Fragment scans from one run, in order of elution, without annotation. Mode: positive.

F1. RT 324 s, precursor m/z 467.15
LARGE: 467.151
MEDIUM: 95.049 107.086 109.065 119.086 157.102 173.096 177.091 227.107 269.119 283.096 283.132 297.111 301.144 325.107 325.144 329.139 339.159 343.156 371.150 385.166 389.167 403.177 417.156 435.170 447.347 449.138 449.193

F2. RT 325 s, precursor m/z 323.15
LARGE: 259.133 305.139 323.151
MEDIUM: 88.039 119.086 145.101 157.101 159.117 161.096 171.117 173.097 175.112 187.112 189.091 189.128 199.112 203.107 217.087 217.122 227.107 231.100 231.137 245.117 263.129 277.143 287.128 291.131 305.175

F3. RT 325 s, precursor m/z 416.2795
LARGE: 416.285
MEDIUM: 274.216 398.270
SMALL: 95.049 109.065 119.086 138.128 157.102 162.128 177.151 178.160 188.144 190.159 243.102 257.116 275.128 303.123 321.133 331.117 335.148 339.147 349.129 353.160 363.143 367.140 380.261 381.154 399.167

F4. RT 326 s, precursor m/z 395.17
LARGE: 331.154 359.150 377.161 395.171
MEDIUM: 157.101 164.071 171.117 173.096 201.091 211.112 215.107 229.122 243.102 243.138 253.123 257.117 271.133 285.112 285.149 299.128 303.123 303.154 313.143 317.139 331.119 349.166 363.152 377.122

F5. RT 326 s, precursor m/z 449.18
LARGE: 95.049 107.086 283.133 311.128 325.143 353.139 385.167 403.182 413.158 417.163 431.174 447.348
MEDIUM: 81.070 109.065 119.086 135.081 161.097 209.096 237.128 265.122 279.137 339.160 343.156 357.134 357.171 371.151 389.164 399.148

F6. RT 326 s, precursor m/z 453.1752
LARGE: 453.179
MEDIUM: 95.049 127.039 173.096 211.113 213.093 218.957 227.107 239.107 241.122 255.103 267.138 269.118 283.133 311.127 315.122 329.139 339.123 343.155 357.135 371.148 375.144 389.162 403.136 417.152 421.152 435.166 447.347

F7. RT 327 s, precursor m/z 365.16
LARGE: 365.162
MEDIUM: 157.101 171.117 173.096 185.096 199.112 201.091 213.127 215.107 217.123 227.107 231.101 241.123 245.117 255.138 259.133 269.117 273.114 273.149 283.133 287.129 301.112 301.144 305.141 319.155 329.139 333.143 347.151

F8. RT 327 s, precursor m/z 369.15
LARGE: 245.117 273.112 305.138 351.145 369.154
MEDIUM: 109.065 157.102 173.096 175.112 187.112 189.091 199.112 203.107 217.086 217.122 227.107 231.102 231.138 259.133 263.127 277.107 277.140 287.128 291.123 319.118 323.146 333.133 337.131

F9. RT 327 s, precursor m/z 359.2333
LARGE: 205.134 359.234
MEDIUM: 133.101 135.081 149.096 161.096 164.107
SMALL: 85.040 91.054 93.070 95.086 97.040 105.070 107.086 119.086 121.101 122.097 125.071 137.096 146.097 160.112 176.107 178.123 188.107 196.133 233.131 251.140 341.220

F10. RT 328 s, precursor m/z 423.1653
LARGE: 423.166
MEDIUM: 211.112 229.122 239.108 253.124 257.117 271.134 281.117 285.113 299.128 313.143 317.139 327.124 341.140 345.135 359.150 363.147 373.131 377.161 387.141 387.189 391.142 405.153
SMALL: 183.117 201.091 313.107 327.160 331.156

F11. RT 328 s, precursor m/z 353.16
LARGE: 289.143 335.149 353.161
MEDIUM: 119.086 157.101 159.081 159.117 161.096 171.117 173.096 187.112 189.091 201.091 203.107 215.107 229.122 233.117 243.102 243.138 247.133 257.117 271.133 275.092 275.128 289.108 293.140 307.154 317.138

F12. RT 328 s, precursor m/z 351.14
LARGE: 351.144
MEDIUM: 157.101 171.117 185.097 189.091 199.112 201.128 213.128 217.122 227.107 231.101 231.138 241.123 245.117 255.102 259.133 269.117 273.112 273.149 287.128 287.164 291.124 305.138 315.122 315.159 319.122 333.134 333.171

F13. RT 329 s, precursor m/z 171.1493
LARGE: 89.071 171.149
SMALL: 83.086

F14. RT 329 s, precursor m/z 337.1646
LARGE: 273.149 319.155 337.166
MEDIUM: 145.102 157.101 159.117 171.117 173.096 175.076 185.097 187.111 199.112 203.106 213.092 213.128 217.122 231.101 231.137 245.117 245.153 255.138 259.097 259.133 273.113 291.123 291.159 301.143 319.118

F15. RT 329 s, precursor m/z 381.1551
LARGE: 363.145 381.154
MEDIUM: 157.101 171.117 173.096 203.108 211.112 215.107 229.122 239.108 243.101 243.139 257.118 271.133 275.128 285.112 289.108 289.144 299.128 303.123 317.139 321.135 331.118 335.149 345.134 345.171 349.135 363.264

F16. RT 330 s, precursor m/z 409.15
LARGE: 409.144
MEDIUM: 199.112 215.107 229.122 239.107 257.117 271.131 285.110 285.146 299.125 303.120 313.104 313.141 317.137 327.120 327.157 331.116 345.132 345.169 349.125 363.141 373.168 377.122 391.131 391.179
SMALL: 243.101 253.121 373.122

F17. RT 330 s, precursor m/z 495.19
LARGE: 495.187
MEDIUM: 89.060 95.049 107.086 109.065 159.081 167.070 173.096 175.076 187.076 201.091 283.133 285.112 297.147 311.127 325.144 343.119 353.139 357.135 371.151 399.145 413.161 431.171 445.155 447.348 459.162 463.163 477.176

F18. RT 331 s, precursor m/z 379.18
LARGE: 361.128 361.166 379.177
MEDIUM: 173.096 199.112 213.091 215.107 227.107 241.123 255.102 255.138 269.117 273.113 273.145 283.133 287.129 297.148 301.107 301.143 315.123 315.159 319.122 319.149 333.134 333.171 343.155 347.114 347.157

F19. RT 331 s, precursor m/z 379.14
LARGE: 379.137
MEDIUM: 199.112 211.112 227.107 241.122 245.117 255.138 269.117 269.153 273.113 273.147 283.132 287.128 297.148 301.107 301.144 315.123 315.159 319.154 333.133 333.171 343.155 361.129 361.167
SMALL: 157.102 173.096 183.117 255.103

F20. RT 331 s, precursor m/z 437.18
LARGE: 313.142 341.138 359.150 373.169 401.157 419.175
MEDIUM: 173.096 201.090 211.113 225.127 227.107 239.108 253.124 267.138 281.117 285.112 295.132 299.128 299.164 327.121 331.154 345.134 355.158 373.128 377.166 387.149 391.183 405.163

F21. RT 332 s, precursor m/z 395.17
LARGE: 331.154 377.162 395.171
MEDIUM: 173.096 201.091 211.112 215.107 225.128 229.122 243.102 243.138 253.124 257.117 271.097 271.133 285.112 285.148 289.144 299.128 303.123 313.143 317.102 317.139 335.151 349.126 349.165 359.149 363.150

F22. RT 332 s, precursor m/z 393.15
LARGE: 393.155
MEDIUM: 117.055 227.107 241.123 269.117 283.133 301.144 315.123 329.139 347.151 357.132 361.135 375.144 375.184
SMALL: 161.096 201.091 225.128 229.122 239.141 255.101 255.138 257.152 287.128 297.112 311.127 329.175 333.136 357.172

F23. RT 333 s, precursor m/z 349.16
LARGE: 229.122 243.137 257.116 271.133 285.149 303.159 313.143 331.118 331.155
MEDIUM: 145.101 157.101 171.117 173.097 183.117 187.112 199.112 211.112 215.106 225.128 229.085 243.100 257.154 271.096 285.115 289.109 289.144 303.122 317.110

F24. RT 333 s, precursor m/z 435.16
LARGE: 311.129 325.145 371.149 389.160 399.139 403.141 417.152
MEDIUM: 107.086 157.102 195.118 211.111 223.114 255.138 265.124 283.135 297.113 297.149 311.167 329.141 339.126 343.121 343.155 353.141 357.134 371.192 375.142 385.127 417.213

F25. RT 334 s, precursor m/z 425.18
LARGE: 173.096 189.091 201.091 215.107 227.108 231.102 241.123 243.102 259.096 269.117 273.112 283.132 287.127 301.107 301.143 311.128 315.123 315.159 329.139 343.155 347.113 347.150 361.124 361.169 375.148 389.161 407.131 407.176

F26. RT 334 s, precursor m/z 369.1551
LARGE: 245.117 273.113 291.124 305.139 333.134 351.146 351.227 369.155
MEDIUM: 157.101 161.096 173.096 185.096 189.091 203.107 213.092 217.086 217.123 227.108 231.102 231.138 259.096 259.134 263.128 277.109 287.128 319.120 323.151 337.131

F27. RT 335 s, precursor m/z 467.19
LARGE: 95.049 109.065 121.065 135.081 255.101 265.123 269.118 283.132 285.112 297.112 297.148 311.128 325.144 329.140 339.124 343.123 343.156 357.135 367.155 371.151 385.167 389.166 403.181 417.160 431.170 435.172 447.348 449.191

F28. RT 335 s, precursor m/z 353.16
LARGE: 229.122 275.128 289.143 317.139 335.149 353.160
MEDIUM: 145.101 157.101 159.081 159.117 161.096 171.117 173.097 187.112 201.091 201.127 215.107 233.117 243.138 247.096 247.133 257.117 261.111 261.149 271.133 307.117 307.154 321.138

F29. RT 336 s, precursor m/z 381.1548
LARGE: 381.154
MEDIUM: 157.102 171.117 173.096 187.112 201.091 201.128 215.107 229.122 243.101 257.117 271.133 275.128 285.112 289.144 299.128 299.164 303.123 317.139 317.175 321.135 331.119 335.149 345.134 345.171 349.133 363.145 363.183

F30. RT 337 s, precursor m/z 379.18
LARGE: 207.158 315.159 361.166 379.177
MEDIUM: 157.101 185.096 199.112 215.107 227.107 241.122 255.102 255.137 259.132 269.117 269.153 273.113 273.148 287.128 297.148 301.107 301.143 315.122 333.133 333.170 343.155 347.114 347.156 361.128

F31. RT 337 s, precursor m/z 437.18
LARGE: 313.144 341.140 355.155 359.152 373.167 401.160 419.177
MEDIUM: 95.049 109.065 185.096 211.112 215.107 227.107 253.123 257.118 267.138 271.133 281.117 285.149 295.134 299.128 313.107 323.128 327.123 327.160 377.166 387.147 405.167

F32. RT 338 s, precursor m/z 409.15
LARGE: 409.148
MEDIUM: 173.096 215.107 229.122 243.101 253.123 257.117 267.137 271.133 285.112 285.148 299.128 303.123 313.107 313.143 327.160 331.118 331.155 345.135 345.171 363.144 373.168 377.119 391.138 391.178
SMALL: 187.112 239.107 271.099

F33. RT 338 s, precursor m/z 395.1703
LARGE: 377.161 395.171
MEDIUM: 109.065 157.101 187.112 201.091 211.112 215.107 225.128 229.122 243.102 243.138 257.117 271.097 271.133 285.112 285.148 289.144 299.128 313.143 317.102 317.139 331.154 335.151 345.135 349.165 359.149 363.149

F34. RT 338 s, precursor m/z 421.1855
LARGE: 403.183 421.190
MEDIUM: 109.065 185.096 211.113 227.108 241.123 255.102 255.139 269.118 283.133 297.113 297.145 311.128 311.164 315.122 315.160 325.144 329.140 339.159 343.118 343.155 357.171 361.127 375.141 385.167 389.121 403.139

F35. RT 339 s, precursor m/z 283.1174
LARGE: 177.091 205.086 237.112 283.116
MEDIUM: 133.101 149.096 159.081 163.075 191.070 191.107 205.122 219.138 223.096 251.090 265.144
SMALL: 83.049 121.101 125.060 131.086 135.081 137.060 161.096 181.085 209.117 219.102 233.117 247.133 265.106

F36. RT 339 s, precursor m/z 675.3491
LARGE: 675.352
MEDIUM: 176.107 601.349
SMALL: 81.070 90.085 95.050 99.044 111.145 135.068 153.055 161.097 177.115 179.070 206.118 213.092 234.116 239.917 279.135 309.314 345.134 349.127 643.279

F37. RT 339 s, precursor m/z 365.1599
LARGE: 365.160
MEDIUM: 145.101 157.101 171.117 173.096 185.096 199.112 203.106 213.091 213.127 227.108 231.101 241.122 245.117 255.138 259.133 269.117 273.113 273.147 283.134 287.128 301.144 305.139 319.155 329.139 329.176 333.139 347.151

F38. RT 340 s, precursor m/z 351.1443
LARGE: 351.144
MEDIUM: 157.101 159.117 171.117 185.096 187.112 189.092 199.112 203.107 213.092 213.127 217.122 227.108 231.101 241.123 245.117 259.132 273.113 287.128 287.165 291.125 305.138 315.123 315.159 319.123 333.134 333.171
SMALL: 269.117

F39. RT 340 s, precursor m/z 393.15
LARGE: 393.154
MEDIUM: 241.123 287.128 301.143 315.123 329.138 347.150 357.133 361.133 375.141
SMALL: 157.102 171.117 173.096 199.112 213.128 225.128 227.107 229.122 255.102 255.139 269.118 269.152 283.132 297.112 311.128 329.175 357.172 375.187

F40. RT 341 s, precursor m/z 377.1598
LARGE: 377.164
MEDIUM: 219.115 253.123 271.133 299.128 313.143 317.141 331.154 359.150
SMALL: 119.086 157.102 169.102 197.133 211.112 225.128 229.122 239.108 243.138 257.118 267.138 269.154 285.149 295.133 309.144 341.139 345.139 359.113 359.188

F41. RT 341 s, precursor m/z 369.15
LARGE: 203.107 231.102 245.117 273.113 291.123 305.138 351.142 369.147
MEDIUM: 109.065 133.101 161.097 163.076 175.076 175.112 185.096 189.091 199.112 203.070 217.123 227.107 259.097 259.133 263.129 287.128 309.134 319.118 323.150 333.133

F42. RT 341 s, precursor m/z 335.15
LARGE: 335.149
MEDIUM: 145.102 157.101 159.081 159.117 171.117 173.096 187.112 201.127 211.112 215.107 225.128 229.123 243.100 243.138 257.116 271.133 275.129 289.144 299.128 299.164 303.130 317.139 317.176
SMALL: 183.117 201.091 253.122 271.169

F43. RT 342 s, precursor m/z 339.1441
LARGE: 339.143
MEDIUM: 145.101 157.102 159.081 159.117 171.116 173.096 177.091 187.112 191.107 201.091 215.107 219.102 229.123 233.117 243.102 247.133 257.117 261.112 275.128 279.123 289.107 293.138 303.123 303.159 307.119 321.134 321.171

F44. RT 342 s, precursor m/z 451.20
LARGE: 451.205
MEDIUM: 93.070 95.049 109.065 241.123 253.123 281.117 285.112 295.133 299.127 313.106 313.143 327.123 327.159 345.134 355.155 359.152 369.176 373.124 373.171 387.139 401.166 405.151 415.180 419.129 433.148 433.198 447.346

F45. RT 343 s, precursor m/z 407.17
LARGE: 407.170
MEDIUM: 283.133 329.139 343.155 361.166 371.149 389.160
SMALL: 109.065 145.101 157.102 195.117 199.112 215.107 227.107 241.122 255.138 257.117 269.117 269.153 287.128 297.112 297.148 301.143 311.127 315.123 315.159 347.151 375.147

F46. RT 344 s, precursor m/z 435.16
LARGE: 435.165
MEDIUM: 417.150
SMALL: 173.097 183.116 211.113 223.113 237.127 241.123 253.125 255.138 269.118 283.132 297.112 297.149 311.128 311.165 325.144 329.139 339.122 353.176 357.135 371.147 385.126 389.157 399.136 399.186 403.138 417.198

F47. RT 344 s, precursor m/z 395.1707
LARGE: 331.154 377.162 395.170
MEDIUM: 109.065 187.112 199.112 201.091 211.112 213.128 215.107 229.123 243.101 243.138 253.122 257.117 271.133 275.128 285.112 285.148 289.143 299.128 303.123 313.143 317.139 345.135 349.166 359.150 363.149

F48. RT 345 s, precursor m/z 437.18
LARGE: 281.116 295.132 299.127 313.144 327.160 341.139 355.155 359.153 373.167 401.159 405.161 419.172
MEDIUM: 109.065 119.086 135.081 199.112 215.107 227.108 239.107 253.123 257.118 267.101 271.133 285.113 323.127 345.133 387.147 391.180

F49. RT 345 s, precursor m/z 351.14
LARGE: 351.144
MEDIUM: 157.101 159.117 161.096 171.117 185.096 187.112 189.091 199.112 203.107 217.122 227.107 231.101 231.138 241.123 245.117 255.102 259.133 273.113 287.128 287.164 291.123 305.138 315.122 315.159 319.121 333.133 333.170

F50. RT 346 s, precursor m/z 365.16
LARGE: 365.160
MEDIUM: 157.101 159.117 171.117 185.096 187.112 199.112 203.107 213.128 215.107 217.123 227.107 231.137 241.123 245.117 255.138 259.133 269.118 273.114 273.149 283.133 287.128 301.143 305.141 319.155 329.138 333.138 347.150

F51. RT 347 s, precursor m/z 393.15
LARGE: 393.154
MEDIUM: 227.107 241.123 255.102 255.138 269.117 283.133 287.128 301.144 315.122 329.139 329.175 347.150 357.134 357.171 361.128 375.140
SMALL: 157.101 211.112 213.091 215.107 225.128 273.111 297.112 311.127 315.159 333.134 375.187

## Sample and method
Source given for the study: environmental samples
MS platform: Q Exactive
This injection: material: seawater dissolved organic matter; method: C18 reverse phase, positive ESI, Q Exactive; extract: PPL solid-phase extraction, methanol elution; latitude and longitude as deposited: 34.85 N, 121.45 W
Title: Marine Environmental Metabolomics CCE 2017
